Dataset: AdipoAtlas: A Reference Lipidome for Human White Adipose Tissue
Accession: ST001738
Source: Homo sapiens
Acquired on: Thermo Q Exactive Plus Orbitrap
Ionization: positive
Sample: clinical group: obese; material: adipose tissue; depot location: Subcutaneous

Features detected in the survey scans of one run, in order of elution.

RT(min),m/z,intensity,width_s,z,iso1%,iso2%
6.67,487.352,7.4e5,10,1,25,-
6.67,350.241,5.9e5,10,1,11,-
6.68,287.237,1.9e6,11,-,-,-
6.68,366.264,1.3e6,9,-,-,-
6.70,349.237,2.5e6,9,-,-,-
6.71,364.282,1.6e6,10,1,22,-
6.71,352.321,7.4e5,11,-,-,-
6.72,324.290,1.2e6,10,1,25,-
6.72,730.531,1.0e6,10,1,43,11
6.75,104.107,5.7e6,8,-,-,-
6.76,686.505,1.2e6,10,1,34,12
6.76,302.245,7.6e5,9,1,23,-
6.77,118.065,2.2e6,3,-,-,-
6.77,159.030,6.2e5,24,-,-,-
6.77,351.251,6.1e5,10,1,22,-
6.80,214.094,6.4e5,15,-,-,-
6.82,642.479,1.3e6,9,1,37,-
6.83,118.065,2.2e6,4,-,-,-
6.83,214.084,8.9e5,19,-,-,-
6.88,118.065,2.2e6,4,-,-,-
6.88,214.095,9.5e5,51,-,-,-
6.89,480.353,8.7e5,9,1,29,-
6.90,598.453,1.5e6,9,1,33,-
6.91,226.951,1.6e6,141,1,5,-
6.94,103.956,1.4e6,56,-,-,-
6.94,214.084,8.8e5,9,-,-,-
6.95,171.138,2.5e6,10,1,12,-
6.95,436.327,6.9e5,9,1,27,-
6.95,554.426,1.9e6,9,1,31,6
6.95,403.305,1.1e6,8,-,-,-
6.99,118.065,2.1e6,4,-,-,-
7.02,510.400,2.4e6,10,1,30,-
7.04,328.321,6.5e5,11,1,26,-
7.06,118.065,2.2e6,32,-,-,-
7.06,214.084,8.9e5,7,-,-,-
7.06,350.303,6.0e5,11,1,23,-
7.07,141.000,3.5e6,22,-,-,-
7.08,480.345,3.2e6,18,1,28,4
7.08,466.374,3.7e6,8,-,-,-
7.11,102.092,2.9e6,24,-,-,-
7.11,467.377,9.3e5,9,-,-,-
7.12,214.095,9.1e5,8,-,-,-
7.12,380.277,6.7e5,8,1,22,-
7.13,214.084,8.8e5,16,-,-,-
7.15,405.321,6.2e5,10,1,23,-
7.16,214.095,9.2e5,13,-,-,-
7.16,563.045,5.8e5,14,3,72,-
7.17,440.410,2.4e6,10,1,30,5
7.18,422.348,4.0e6,9,1,22,4
7.23,361.295,1.4e6,9,-,-,-
7.23,747.497,5.8e5,20,-,-,-
7.24,401.341,6.9e5,9,-,-,-
7.26,378.321,4.0e6,9,1,20,-
7.28,255.232,1.3e6,14,1,17,-
7.29,482.361,1.0e6,18,1,26,-
7.29,427.357,6.4e5,8,-,-,-
7.29,485.360,6.4e5,10,-,-,-
7.31,146.980,4.5e6,197,-,-,-
7.31,377.266,1.8e6,9,-,-,-
7.31,334.295,1.2e6,9,1,19,-
7.33,270.279,1.1e6,10,-,-,-
7.34,339.251,2.3e6,9,1,19,-
7.34,317.269,2.0e6,9,1,19,-
7.34,703.471,5.5e5,23,1,40,-
7.34,725.484,7.1e5,18,2,64,-
7.34,400.306,6.1e5,9,1,25,-
7.35,214.085,8.8e5,6,-,-,-
7.41,695.392,3.1e6,9,1,41,8
7.42,214.085,1.1e6,12,-,-,-
7.43,679.418,3.8e6,9,1,40,9
7.43,674.463,2.8e6,9,1,46,12
7.43,659.445,5.5e5,20,2,70,-
7.46,214.084,8.4e5,11,-,-,-
7.47,141.000,3.4e6,15,-,-,-
7.53,289.274,6.8e5,10,1,20,-
7.53,216.923,5.8e5,113,-,-,-
7.54,322.272,1.1e6,10,-,-,-
7.55,300.290,2.9e6,9,-,-,-
7.55,199.189,1.7e6,49,-,-,-
7.55,114.092,1.3e6,94,-,-,-
7.59,214.095,8.8e5,18,-,-,-
7.59,159.030,7.0e5,58,-,-,-
7.60,118.065,2.1e6,3,-,-,-
7.60,269.226,1.4e6,10,1,26,-
7.64,214.085,8.9e5,4,-,-,-
7.66,214.084,1.1e6,15,-,-,-
7.67,164.921,7.4e5,85,-,-,-
7.68,220.935,9.9e5,50,-,-,-
7.72,118.065,2.2e6,23,-,-,-
7.75,102.092,3.0e6,25,-,-,-
7.78,100.076,6.0e6,2,-,-,-
7.80,103.956,1.4e6,21,-,-,-
7.80,223.097,6.4e5,177,-,-,-
7.81,100.076,5.6e6,2,-,-,-
7.82,214.095,8.8e5,12,-,-,-
7.84,102.092,2.8e6,8,-,-,-
7.84,199.189,1.6e6,9,1,8,-
7.88,141.000,3.5e6,16,-,-,-
7.90,326.305,9.7e5,11,1,28,-
7.91,382.293,5.8e5,9,1,29,-
7.91,360.311,5.5e5,10,1,22,-
7.92,354.337,7.3e5,18,-,-,-
7.94,100.076,5.3e6,4,-,-,-
7.95,214.084,1.1e6,12,-,-,-
7.96,102.092,2.9e6,21,-,-,-
7.99,146.980,4.7e6,45,-,-,-
8.04,721.428,1.3e6,8,-,-,-
8.04,717.476,8.1e5,7,-,-,-
8.04,118.065,2.3e6,16,-,-,-
8.05,141.000,3.3e6,12,-,-,-
8.05,214.085,1.1e6,12,-,-,-
8.05,214.095,9.0e5,13,-,-,-
8.05,540.374,7.1e5,10,1,23,-
8.07,716.473,2.0e6,8,-,-,-
8.07,722.432,6.0e5,8,1,26,-
8.08,524.371,1.2e6,15,1,32,-
8.08,518.361,9.7e5,9,2,53,-
8.08,737.402,9.4e5,9,1,47,13
8.08,428.374,6.7e5,12,1,27,-
8.10,214.084,9.9e5,8,-,-,-
8.11,496.348,1.1e6,10,-,-,-
8.17,100.076,5.9e6,7,-,-,-
8.17,496.850,5.8e5,9,2,41,-
8.18,394.293,5.6e6,9,1,24,2
8.18,504.441,3.5e6,9,1,34,6
8.18,410.267,7.4e5,10,-,-,-
8.18,400.379,6.8e5,10,1,25,-
8.19,474.335,1.0e6,9,2,48,-
8.20,354.300,4.5e6,9,1,24,3
8.20,214.095,7.8e5,11,-,-,-
8.23,141.000,3.2e6,15,-,-,-
8.26,349.211,7.9e5,9,1,21,-
8.26,452.322,6.7e5,9,2,56,-
8.29,146.980,4.7e6,7,-,-,-
8.29,164.921,7.7e5,31,-,-,-
8.29,199.189,1.6e6,37,-,-,-
8.29,476.351,6.3e5,8,-,-,-
8.30,509.356,5.6e5,9,2,58,-
8.31,454.338,6.6e5,9,2,42,-
8.32,118.065,2.0e6,4,-,-,-
8.32,452.395,6.2e5,9,1,28,-
8.36,118.065,2.1e6,2,-,-,-
8.36,214.085,9.7e5,16,-,-,-
8.36,159.030,6.5e5,9,-,-,-
8.36,223.097,6.2e5,8,-,-,-
8.36,214.095,9.2e5,13,-,-,-
8.39,118.065,2.1e6,3,-,-,-
8.40,226.952,1.7e6,90,1,5,-
8.41,288.922,1.4e6,24,1,5,-
8.42,395.277,9.2e5,11,1,23,-
8.42,220.935,9.9e5,47,-,-,-
8.43,104.107,6.1e5,3,-,-,-
8.45,118.065,2.2e6,6,-,-,-
8.45,214.095,9.7e5,6,-,-,-
8.45,408.368,9.3e5,10,1,23,-
8.47,141.000,3.6e6,10,-,-,-
8.47,121.966,7.1e5,123,-,-,-
8.49,102.092,2.7e6,3,-,-,-
8.50,223.097,7.0e5,12,-,-,-
8.52,214.085,1.2e6,17,-,-,-
8.55,141.000,3.5e6,16,-,-,-
8.55,118.065,2.2e6,3,-,-,-
8.55,364.342,1.4e6,10,1,23,-
8.57,325.211,1.2e6,7,1,21,-
8.59,546.353,2.1e6,9,1,31,-
8.59,387.182,9.3e5,12,-,-,-
8.59,347.316,6.0e5,9,-,-,-
8.61,353.266,4.2e6,8,-,-,-
8.61,393.199,1.2e6,11,-,-,-
8.61,714.536,5.8e5,8,-,-,-
8.62,100.076,6.0e6,12,-,-,-
8.66,103.956,1.4e6,16,-,-,-
8.66,214.085,9.2e5,18,-,-,-
8.66,354.270,8.2e5,8,-,-,-
8.66,308.295,7.8e5,8,-,-,-
8.67,303.289,1.7e6,9,1,18,-
8.67,320.316,1.3e6,9,1,20,-
8.67,282.279,1.2e6,11,1,22,-
8.68,104.107,1.5e6,25,1,7,-
8.68,670.510,5.7e5,8,1,38,8
8.68,506.457,3.0e6,10,1,31,7
8.68,199.189,1.6e6,21,-,-,-
8.68,758.484,9.6e5,9,1,45,13
8.74,100.076,5.4e6,4,-,-,-
8.75,386.326,2.2e6,10,1,20,-
8.75,214.085,1.0e6,11,-,-,-
8.76,118.065,2.2e6,31,-,-,-
8.76,103.956,1.2e6,4,-,-,-
8.76,164.921,6.9e5,21,-,-,-
8.78,114.092,1.2e6,23,-,-,-
8.78,626.484,6.3e5,9,1,34,-
8.80,214.095,1.0e6,32,-,-,-
8.81,159.011,9.6e5,191,-,-,-
8.82,223.097,6.7e5,19,-,-,-
8.86,380.285,3.8e6,10,1,9,-
8.86,357.300,1.8e6,9,1,24,-
8.86,374.327,1.4e6,10,1,20,-
8.87,395.256,1.8e6,12,-,-,-
8.88,582.458,6.5e5,10,1,39,24
8.90,214.085,9.7e5,14,-,-,-
8.92,223.097,6.1e5,4,-,-,-
8.93,121.966,7.5e5,22,-,-,-
8.93,214.085,1.0e6,4,-,-,-
8.97,100.076,6.0e6,6,-,-,-
8.97,114.092,1.2e6,11,-,-,-
8.99,538.432,9.4e5,9,1,35,-
8.99,220.935,9.3e5,20,-,-,-
9.01,102.092,3.3e6,16,-,-,-
9.01,226.952,1.8e6,42,-,-,-
9.02,540.426,7.9e5,10,1,35,7
9.04,219.174,6.4e5,4,-,-,-
9.05,214.084,9.9e5,11,-,-,-
9.06,164.921,7.3e5,13,-,-,-
9.06,494.405,1.5e6,9,1,29,-
9.06,220.935,9.3e5,7,1,6,-
9.06,540.439,6.7e5,9,-,-,-
9.08,141.000,3.4e6,5,-,-,-
9.09,214.095,9.4e5,10,-,-,-
9.10,219.174,9.2e5,11,-,-,-
9.12,100.076,5.5e6,2,-,-,-
9.12,118.065,2.1e6,3,-,-,-
9.12,114.092,1.2e6,7,-,-,-
9.14,118.065,2.2e6,3,-,-,-
9.14,217.089,7.8e5,247,-,-,-
9.17,103.956,1.5e6,37,-,-,-
9.18,341.269,3.5e6,9,1,24,3
9.18,363.250,2.9e6,8,1,21,-
9.18,229.144,1.0e6,9,-,-,-
9.18,379.225,7.1e5,7,1,20,-
9.19,450.379,1.8e6,9,1,26,-
9.19,117.019,1.2e6,9,-,-,-
9.19,212.074,1.8e6,49,-,-,-
9.19,214.084,1.2e6,11,-,-,-
9.20,215.089,1.2e6,176,-,-,-
9.21,118.065,2.1e6,5,-,-,-
9.21,159.030,6.5e5,10,-,-,-
9.22,223.097,6.8e5,17,-,-,-
9.24,164.921,7.1e5,10,-,-,-
9.25,164.013,7.5e5,177,1,10,-
9.26,468.441,8.5e5,8,-,-,-
9.28,171.149,7.0e5,37,-,-,-
9.29,214.085,1.0e6,17,-,-,-
9.29,383.366,5.7e5,5,-,-,-
9.30,149.023,1.5e6,8,-,-,-
9.31,420.324,4.4e6,11,-,-,-
9.31,785.710,2.8e6,8,1,47,14
9.31,334.310,1.7e6,11,-,-,-
9.31,266.284,1.1e6,9,1,21,-
9.31,364.357,9.5e5,9,-,-,-
9.31,356.909,6.4e5,73,-,-,-
9.32,213.185,8.7e5,8,-,-,-
9.32,118.065,2.3e6,8,-,-,-
9.33,215.089,1.2e6,77,-,-,-
9.34,214.084,1.1e6,8,-,-,-
9.34,382.356,9.7e5,7,-,-,-
9.35,421.327,1.1e6,12,-,-,-
9.35,374.326,8.3e5,9,1,21,-
9.36,228.196,4.2e6,9,1,14,-
9.36,199.189,1.7e6,11,1,8,-
9.36,408.308,1.4e6,10,1,31,-
9.36,244.191,1.3e6,9,-,-,-
9.36,114.092,1.2e6,21,-,-,-
9.38,220.935,9.9e5,16,-,-,-
9.38,382.381,7.9e5,4,-,-,-
9.38,424.282,5.9e5,10,1,24,-
9.39,214.094,6.5e5,5,-,-,-
9.40,141.000,3.8e6,7,-,-,-
9.40,446.376,8.1e5,10,1,43,-
9.41,226.951,1.9e6,4,-,-,-
9.42,103.956,1.5e6,10,-,-,-
9.43,121.966,7.1e5,19,-,-,-
9.43,464.410,6.3e5,8,-,-,-
9.44,469.366,2.6e6,8,1,31,-
9.44,214.095,1.1e6,27,-,-,-
9.44,468.358,2.3e6,9,-,-,-
9.44,345.300,8.3e5,9,1,20,19
9.44,362.326,6.4e5,9,1,29,-
9.45,485.340,1.4e6,9,1,36,10
9.46,367.282,1.0e6,9,1,23,-
9.47,664.116,6.7e5,12,3,61,-
9.50,102.092,3.6e6,41,-,-,-
9.50,177.055,1.4e6,109,-,-,-
9.50,663.781,5.8e5,14,-,-,-
9.51,100.076,5.6e6,7,-,-,-
9.51,141.000,3.5e6,5,-,-,-
9.51,649.106,7.0e5,15,3,112,-
9.51,118.065,2.2e6,12,-,-,-
9.53,220.935,1.0e6,7,-,-,-
9.54,223.133,1.5e6,9,-,-,-
9.54,270.279,1.2e6,10,-,-,-
9.54,121.966,7.4e5,13,-,-,-
9.57,214.084,1.2e6,15,-,-,-
9.58,214.085,9.4e5,5,-,-,-
9.59,141.000,3.8e6,22,-,-,-
9.61,634.430,1.2e6,15,3,90,-
9.61,164.013,7.5e5,27,-,-,-
9.63,220.935,1.1e6,30,-,-,-
9.64,226.952,2.0e6,40,-,-,-
9.64,620.089,1.5e6,13,-,-,-
9.64,288.922,1.5e6,75,1,7,-
9.64,379.318,8.0e5,9,1,25,-
9.64,164.921,7.9e5,31,-,-,-
9.65,146.980,4.9e6,82,-,-,-
9.66,145.986,5.7e5,166,-,-,-
9.67,620.424,7.7e5,13,-,-,-
9.68,284.295,4.7e6,14,1,19,-
9.68,619.755,1.4e6,13,1,24,-
9.68,605.748,8.1e5,16,-,-,-
9.68,216.923,6.7e5,87,-,-,-
9.71,605.080,1.7e6,13,3,88,-
9.72,199.189,1.6e6,3,1,7,-
9.72,171.149,7.1e5,31,-,-,-
9.73,223.097,7.5e5,38,-,-,-
9.76,100.076,5.7e6,4,-,-,-
9.76,118.065,2.2e6,8,-,-,-
9.78,590.404,1.5e6,15,3,97,-
9.80,350.303,7.4e5,9,1,25,-
9.81,328.321,2.0e6,9,1,21,3
9.81,576.397,6.6e5,14,-,-,-
9.82,199.189,1.6e6,7,-,-,-
9.82,431.313,9.9e5,9,1,31,-
9.83,214.084,1.1e6,18,-,-,-
9.83,423.323,5.8e5,9,1,33,-
9.84,575.729,1.2e6,15,3,99,-
9.84,436.400,5.8e5,9,1,26,-
9.87,103.956,1.5e6,46,-,-,-
9.87,121.966,7.1e5,32,-,-,-
9.88,855.077,8.0e5,15,-,-,-
9.88,561.388,7.6e5,16,1,11,-
9.89,118.065,2.2e6,8,-,-,-
9.89,214.095,1.0e6,21,-,-,-
9.92,214.085,1.2e6,15,-,-,-
9.93,832.563,1.3e6,15,1,48,8
9.93,854.576,9.1e5,15,-,-,-
9.95,118.065,2.2e6,7,-,-,-
9.95,214.085,1.0e6,12,-,-,-
9.95,561.053,8.5e5,13,-,-,-
9.95,339.287,1.3e6,9,1,21,-
9.97,114.092,1.3e6,33,-,-,-
9.97,833.064,1.1e6,13,-,-,-
9.99,431.169,6.2e5,7,1,22,-
10.00,158.964,6.3e5,87,-,-,-
10.02,102.092,2.8e6,4,-,-,-
10.02,810.549,1.5e6,15,2,85,-
10.02,125.986,1.3e6,10,-,-,-
10.03,365.303,8.6e5,11,1,24,-
10.04,100.076,6.1e6,3,-,-,-
10.06,214.095,1.2e6,8,-,-,-
10.08,149.023,1.9e6,10,-,-,-
10.08,223.096,6.7e5,15,-,-,-
10.09,141.000,3.7e6,3,-,-,-
10.09,102.092,3.4e6,5,-,-,-
10.10,283.206,6.2e5,5,2,25,-
10.11,788.536,1.9e6,16,2,89,-
10.11,909.784,1.8e6,8,-,-,-
10.12,114.092,1.1e6,5,-,-,-
10.14,534.374,3.0e6,10,1,31,4
10.14,102.092,2.4e6,4,-,-,-
10.14,910.787,1.1e6,7,1,37,-
10.15,482.361,4.3e6,12,1,31,8
10.15,118.065,2.3e6,8,-,-,-
10.15,767.526,8.4e5,16,-,-,-
10.17,766.523,1.9e6,16,-,-,-
10.17,492.383,1.4e6,9,1,29,-
10.17,524.345,6.0e5,8,1,31,-
10.18,389.197,1.3e6,14,-,-,-
10.20,118.065,2.2e6,14,-,-,-
10.20,767.025,1.5e6,14,1,20,-
10.20,450.358,6.6e5,9,1,38,-
10.21,193.086,1.8e6,9,-,-,-
10.21,433.331,4.4e6,9,1,31,5
10.21,164.921,8.1e5,27,-,-,-
10.24,102.092,3.1e6,5,-,-,-
10.24,395.214,1.7e6,13,-,-,-
10.24,745.012,1.5e6,17,-,-,-
10.24,125.986,1.5e6,15,-,-,-
10.24,501.355,8.5e5,12,1,44,-
10.24,392.373,7.6e5,9,1,26,-
10.24,457.185,5.9e5,19,1,34,-
10.25,199.189,1.5e6,5,-,-,-
10.25,400.379,1.3e6,9,1,33,-
10.25,312.317,5.8e5,9,-,-,-
10.27,141.000,3.8e6,6,-,-,-
10.27,332.292,7.7e5,8,1,28,-
10.27,159.030,6.1e5,4,-,-,-
10.27,311.314,5.8e6,9,-,-,-
10.27,102.092,2.6e6,10,-,-,-
10.28,744.510,1.8e6,15,1,40,-
10.28,722.497,1.5e6,16,2,76,-
10.28,551.425,9.1e5,9,1,48,-
10.28,422.360,6.5e5,9,1,30,-
10.29,396.384,9.0e5,8,1,28,-
10.30,214.085,8.8e5,12,-,-,-
10.30,167.034,6.2e5,9,-,-,-
10.31,279.159,2.1e6,13,1,17,-
10.31,101.080,6.5e5,220,-,-,-
10.34,214.095,1.1e6,26,-,-,-
10.36,429.240,2.3e6,8,1,27,8
10.37,567.420,1.9e6,9,-,-,-
10.37,114.092,1.2e6,4,-,-,-
